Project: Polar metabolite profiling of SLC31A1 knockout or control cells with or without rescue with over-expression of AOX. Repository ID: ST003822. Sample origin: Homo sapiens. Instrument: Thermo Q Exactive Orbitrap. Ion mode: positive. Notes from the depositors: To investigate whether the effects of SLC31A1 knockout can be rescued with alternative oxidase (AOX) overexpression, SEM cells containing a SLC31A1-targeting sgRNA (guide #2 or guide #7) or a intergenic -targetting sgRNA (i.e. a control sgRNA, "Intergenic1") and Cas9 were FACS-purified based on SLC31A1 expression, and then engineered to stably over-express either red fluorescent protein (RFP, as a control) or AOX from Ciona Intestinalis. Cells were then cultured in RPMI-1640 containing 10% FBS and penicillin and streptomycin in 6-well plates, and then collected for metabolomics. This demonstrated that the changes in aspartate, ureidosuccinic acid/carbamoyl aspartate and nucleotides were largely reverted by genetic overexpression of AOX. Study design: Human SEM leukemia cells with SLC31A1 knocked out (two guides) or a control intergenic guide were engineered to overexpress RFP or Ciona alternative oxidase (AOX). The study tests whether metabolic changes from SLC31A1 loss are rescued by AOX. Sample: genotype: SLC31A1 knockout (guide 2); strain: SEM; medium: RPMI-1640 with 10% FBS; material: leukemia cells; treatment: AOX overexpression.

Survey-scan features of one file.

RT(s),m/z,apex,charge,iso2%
325,332.097,3.2e4,-,-
325,567.061,3.1e4,-,-
325,156.102,2.6e4,-,-
327,284.041,4.8e4,-,-
327,198.149,4.3e4,-,-
327,506.113,3.6e4,-,-
327,179.081,2.8e4,-,-
327,273.108,2.8e4,-,-
328,203.055,1.4e5,-,-
328,316.101,9.2e4,-,-
328,157.049,7.8e4,-,-
328,344.116,7.4e4,-,-
328,175.107,6.6e4,-,-
328,205.118,6.3e4,-,-
328,112.051,6.0e4,-,-
328,245.113,4.7e4,-,-
328,679.003,4.2e4,-,-
328,270.103,4.0e4,-,-
328,197.045,3.8e4,-,-
328,103.955,2.8e4,-,-
328,187.079,2.8e4,-,-
330,264.079,2.2e5,-,-
330,162.076,2.0e5,-,-
330,361.123,1.7e5,-,-
330,289.072,7.9e4,-,-
330,118.081,5.4e4,-,-
330,276.090,4.3e4,-,-
330,243.097,3.7e4,-,-
330,290.086,3.6e4,-,-
330,774.629,3.3e4,-,-
331,217.118,1.2e5,-,-
331,362.079,1.0e5,-,-
331,417.019,4.1e4,-,-
331,250.988,3.7e4,-,-
331,172.097,3.2e4,-,-
331,396.197,2.8e4,-,-
331,258.061,2.7e4,-,-
333,130.086,1.0e5,-,-
333,206.066,8.9e4,-,-
333,205.090,6.4e4,-,-
333,227.055,4.1e4,-,-
333,110.060,3.7e4,-,-
333,140.034,3.6e4,-,-
333,257.113,2.9e4,-,-
334,130.061,1.1e5,-,-
334,106.086,1.1e5,-,-
334,182.190,5.4e4,-,-
334,297.107,4.8e4,-,-
334,185.044,4.2e4,-,-
334,114.055,4.1e4,-,-
334,167.034,4.1e4,-,-
334,90.547,3.7e4,-,-
334,188.129,3.6e4,-,-
334,266.087,3.5e4,-,-
334,265.081,3.2e4,-,-
334,154.086,2.9e4,-,-
336,296.096,5.4e4,-,-
336,119.083,5.1e4,-,-
336,269.113,3.8e4,-,-
336,207.017,3.8e4,-,-
337,209.044,4.6e4,-,-
337,245.194,4.2e4,-,-
337,136.039,3.5e4,-,-
337,345.086,3.4e4,-,-
337,294.054,3.1e4,-,-
337,135.055,3.1e4,-,-
337,813.678,2.9e4,-,-
339,173.056,2.2e5,-,-
339,315.118,2.1e5,1,-
339,87.100,1.6e5,-,-
339,347.096,8.5e4,-,-
339,132.097,8.1e4,-,-
339,127.073,7.7e4,-,-
339,139.113,7.0e4,-,-
339,300.064,6.0e4,-,-
339,154.074,4.8e4,-,-
339,179.064,4.4e4,-,-
339,209.153,3.9e4,-,-
339,311.179,3.7e4,-,-
340,176.139,1.9e5,-,-
340,120.061,7.6e4,-,-
340,305.102,6.4e4,-,-
340,139.076,4.6e4,-,-
340,251.047,4.5e4,-,-
340,187.180,4.4e4,-,-
340,290.269,4.4e4,-,-
340,153.091,3.6e4,-,-
340,203.062,3.4e4,-,-
340,203.175,3.1e4,-,-
340,212.149,3.0e4,-,-
340,132.062,3.0e4,-,-
340,196.126,2.8e4,-,-
340,346.112,2.5e4,-,-
342,173.128,1.1e5,-,-
342,221.092,5.3e4,-,-
342,159.113,3.7e4,-,-
343,390.119,9.1e4,-,-
343,259.092,6.6e4,-,-
343,358.367,6.0e4,-,-
343,118.120,5.2e4,-,-
343,116.071,4.1e4,-,-
343,288.088,3.8e4,-,-
343,294.116,3.0e4,-,-
343,179.081,2.9e4,-,-
345,306.098,2.3e5,-,-
345,232.101,1.5e5,-,-
345,319.065,1.0e5,-,-
345,154.097,5.8e4,-,-
345,350.001,4.6e4,-,-
345,199.169,3.4e4,-,-
346,912.005,6.9e4,-,-
346,210.061,5.3e4,-,-
346,91.107,4.9e4,-,-
346,331.001,4.1e4,-,-
346,90.547,3.5e4,-,-
346,167.107,3.3e4,-,-
347,197.092,9.0e4,-,-
347,132.097,7.7e4,-,-
347,102.051,6.4e4,-,-
347,141.123,5.0e4,-,-
347,94.065,3.9e4,-,-
349,130.159,3.6e5,1,-
349,131.081,2.7e5,-,-
349,113.071,9.9e4,-,-
349,237.196,4.3e4,-,-
349,140.071,4.1e4,-,-
349,215.139,3.9e4,-,-
349,164.067,3.9e4,-,-
349,103.955,3.7e4,-,-
349,170.045,3.5e4,-,-
350,225.087,1.5e5,-,-
350,253.082,1.3e5,-,-
350,275.070,8.3e4,-,-
350,237.169,5.1e4,-,-
350,209.154,4.1e4,-,-
350,142.123,3.8e4,-,-
350,144.175,2.8e4,-,-
352,190.071,1.4e5,-,-
352,218.113,3.1e4,-,-
353,113.023,7.1e4,-,-
353,261.108,3.9e4,-,-
353,362.126,3.5e4,-,-
353,131.034,3.4e4,-,-
353,435.937,3.4e4,-,-
353,156.029,3.2e4,-,-
353,326.253,3.1e4,-,-
355,232.154,9.8e4,-,-
355,318.117,6.2e4,-,-
355,408.112,4.6e4,-,-
355,133.069,3.7e4,-,-
355,240.050,3.5e4,-,-
356,120.061,1.3e5,-,-
356,146.060,6.6e4,-,-
356,154.044,4.8e4,-,-
356,99.055,4.4e4,-,-
356,157.170,4.2e4,-,-
356,192.138,3.8e4,-,-
356,140.034,3.4e4,-,-
356,183.102,3.0e4,-,-
356,211.071,2.8e4,-,-
358,102.058,1.5e5,-,-
358,517.040,1.2e5,-,-
358,320.077,9.8e4,-,-
358,102.027,7.5e4,-,-
358,498.026,6.4e4,-,-
358,203.175,2.9e4,-,-
358,302.067,2.9e4,-,-
359,74.060,2.2e5,-,-
359,338.088,5.8e4,-,-
359,518.033,4.4e4,-,-
359,193.134,4.2e4,-,-
359,128.034,3.9e4,-,-
359,438.377,3.5e4,-,-
359,136.112,2.8e4,-,-
361,160.060,1.5e5,-,-
361,134.118,1.0e5,-,-
361,270.120,8.8e4,-,-
361,157.071,5.9e4,-,-
361,144.081,5.2e4,-,-
361,204.100,4.6e4,-,-
361,557.991,4.3e4,-,-
361,577.005,4.0e4,-,-
361,94.065,3.9e4,-,-
362,122.070,1.2e5,-,-
362,121.063,8.8e4,-,-
362,103.052,7.2e4,-,-
362,118.065,6.6e4,-,-
362,229.099,5.3e4,-,-
362,721.501,4.8e4,-,-
362,158.076,3.9e4,-,-
362,451.935,3.8e4,-,-
362,311.179,3.5e4,-,-
362,148.097,3.0e4,-,-
364,247.092,3.1e5,-,-
364,286.139,2.7e5,-,-
364,293.098,1.7e5,-,-
364,272.135,9.0e4,-,-
364,466.906,6.2e4,-,-
364,235.081,5.4e4,-,-
364,157.097,4.0e4,-,-
364,110.060,3.5e4,-,-
364,263.095,3.5e4,-,-
365,137.045,1.1e5,-,-
365,477.949,1.0e5,-,-
365,250.109,9.2e4,-,-
365,102.028,6.5e4,-,-
365,247.109,5.7e4,-,-
365,228.232,5.3e4,-,-
365,107.065,3.6e4,-,-
367,155.069,3.6e5,-,-
367,576.002,1.3e5,-,-
367,140.044,1.1e5,-,-
367,155.075,5.9e4,-,-
368,109.063,3.1e5,-,-
368,104.059,9.2e4,-,-
368,102.082,8.8e4,-,-
368,144.085,8.2e4,-,-
368,185.165,5.3e4,-,-
370,158.068,3.6e5,-,-
370,102.057,3.1e5,-,-
370,102.058,1.6e5,-,-
370,104.053,1.4e5,-,-
370,215.074,5.2e4,-,-
370,180.032,5.0e4,-,-
370,380.166,3.8e4,-,-
370,452.928,3.2e4,-,-
370,172.097,3.1e4,-,-
371,100.112,3.4e5,-,-
371,294.081,3.3e5,-,-
371,183.076,3.3e5,-,-
371,293.097,3.1e5,-,-
371,450.932,3.0e5,-,-
371,359.107,2.7e5,-,-
371,161.092,2.6e5,-,-
371,139.087,1.9e5,-,-
371,268.129,1.8e5,-,-
371,121.076,1.7e5,-,-
371,292.113,1.6e5,-,-
371,420.954,1.4e5,-,-
371,217.082,1.2e5,-,-
371,277.102,1.2e5,-,-
371,186.089,9.4e4,-,-
371,90.547,7.4e4,-,-
371,150.056,7.1e4,-,-
371,147.076,6.9e4,-,-
371,194.085,6.9e4,-,-
371,197.056,6.7e4,-,-
371,205.082,6.3e4,-,-
371,80.049,4.9e4,-,-
371,157.061,4.8e4,-,-
371,169.097,4.7e4,-,-
371,198.043,4.6e4,-,-
371,333.128,4.5e4,-,-
371,319.019,4.3e4,-,-
371,290.269,4.0e4,-,-
371,234.133,3.7e4,-,-
373,345.086,5.1e4,-,-
373,167.107,3.5e4,-,-
373,169.015,3.3e4,-,-
373,208.060,2.9e4,-,-
373,212.149,2.5e4,-,-
374,102.059,1.0e5,-,-
374,518.033,3.8e4,-,-
374,154.044,3.1e4,-,-
374,178.050,3.0e4,-,-
375,89.071,4.2e4,-,-
375,436.930,3.2e4,-,-
375,438.377,2.8e4,-,-
377,120.070,2.1e5,-,-
377,364.988,1.8e5,-,-
377,120.071,8.2e4,-,-
377,870.939,3.2e4,-,-
378,182.067,1.4e5,-,-
378,457.303,3.2e4,-,-
378,215.139,3.1e4,-,-
378,217.107,3.0e4,-,-
380,89.997,7.9e4,-,-
380,233.085,6.4e4,-,-
380,353.005,5.2e4,-,-
380,336.023,3.7e4,-,-
380,90.547,3.5e4,-,-
380,203.175,3.2e4,-,-
380,115.050,3.1e4,-,-
380,142.086,2.9e4,-,-
381,373.280,4.6e4,-,-
381,413.976,4.6e4,-,-
383,153.042,3.3e4,-,-
383,177.066,3.1e4,-,-
384,178.123,2.1e5,-,-
384,398.975,5.1e4,-,-
384,118.123,4.5e4,-,-
384,184.006,3.7e4,-,-
384,199.984,3.0e4,-,-
386,188.128,1.4e5,-,-
386,152.057,7.1e4,-,-
387,162.112,6.5e4,-,-
387,102.083,2.7e4,-,-
389,236.149,3.3e4,-,-
389,140.071,2.6e4,-,-
390,90.091,1.8e5,-,-
390,350.001,5.5e4,-,-
390,90.547,4.4e4,-,-
392,102.128,3.0e5,-,-
392,247.129,9.0e4,-,-
392,198.185,2.8e4,-,-
392,99.055,2.8e4,-,-
392,103.955,2.7e4,-,-
393,120.080,1.1e5,-,-
393,286.104,6.3e4,-,-
393,102.051,4.4e4,-,-
393,175.110,3.9e4,-,-
395,173.165,4.0e4,-,-
395,167.089,3.3e4,-,-
395,177.160,2.6e4,-,-
395,73.065,2.5e4,-,-
398,161.165,1.9e5,-,-
398,335.015,7.1e4,-,-
398,516.979,4.4e4,-,-
398,182.045,3.7e4,-,-
398,502.004,2.4e4,-,-
399,459.974,1.1e5,1,23
399,203.122,3.7e4,-,-
399,172.108,3.3e4,-,-
401,434.934,2.8e5,-,-
401,602.000,8.2e4,-,-
401,557.991,7.4e4,-,-
401,294.054,2.8e4,-,-
401,169.973,2.7e4,-,-
402,146.062,1.3e5,-,-
402,148.097,9.4e4,-,-
402,501.002,6.9e4,-,-
402,224.039,6.0e4,-,-
402,830.901,5.5e4,1,-
402,524.023,4.9e4,-,-
402,128.051,4.7e4,-,-
402,115.123,3.9e4,-,-
402,176.139,3.5e4,-,-
404,166.097,3.0e5,-,-
404,513.085,1.0e5,-,-
404,222.055,6.9e4,-,-
404,90.547,5.3e4,-,-
404,145.066,4.3e4,-,-
404,147.055,3.9e4,-,-
404,475.952,2.6e4,-,-
405,129.102,2.7e5,-,-
405,206.077,1.7e5,-,-
405,247.109,1.5e5,-,-
405,120.070,1.5e5,-,-
405,181.028,1.3e5,-,-
405,157.133,9.5e4,-,-
405,244.093,8.1e4,-,-
405,263.069,7.6e4,-,-
405,120.030,6.0e4,-,-
405,294.118,5.9e4,-,-
405,159.186,5.4e4,-,-
405,349.140,5.4e4,-,-
405,120.071,5.3e4,-,-
405,479.186,5.2e4,-,-
405,838.904,5.0e4,-,-
405,208.154,4.9e4,-,-
405,455.031,3.6e4,-,-
407,277.055,1.2e5,-,-
407,310.112,1.1e5,-,-
407,167.048,7.1e4,-,-
407,227.103,5.6e4,-,-
407,436.930,5.4e4,-,-
407,440.942,5.2e4,-,-
407,413.140,4.8e4,-,-
407,140.002,4.3e4,-,-
408,367.004,2.8e5,-,-
408,248.093,2.1e5,-,-
408,317.085,1.8e5,-,-
408,436.141,1.6e5,-,-
408,287.087,1.6e5,-,-
408,306.117,1.1e5,-,-
408,454.054,9.6e4,-,-
408,276.107,9.4e4,-,-
408,164.092,8.0e4,-,-
408,335.107,6.8e4,-,-
408,222.088,6.3e4,-,-
408,271.092,6.1e4,-,-
408,208.064,5.0e4,-,-
408,236.093,4.9e4,-,-
408,267.108,4.8e4,-,-
410,124.063,3.3e5,-,-
410,305.097,2.3e5,1,-
410,195.076,2.1e5,-,-
410,836.906,1.9e5,1,-
410,188.092,1.8e5,-,-
410,227.066,1.3e5,-,-
410,176.038,1.1e5,-,-
410,140.054,1.1e5,-,-
410,331.112,9.4e4,-,-
410,272.087,9.1e4,-,-
410,326.107,8.8e4,-,-
410,205.118,8.3e4,-,-
410,413.081,7.8e4,-,-
410,299.075,7.7e4,-,-
410,258.108,7.3e4,-,-
410,293.086,5.4e4,-,-
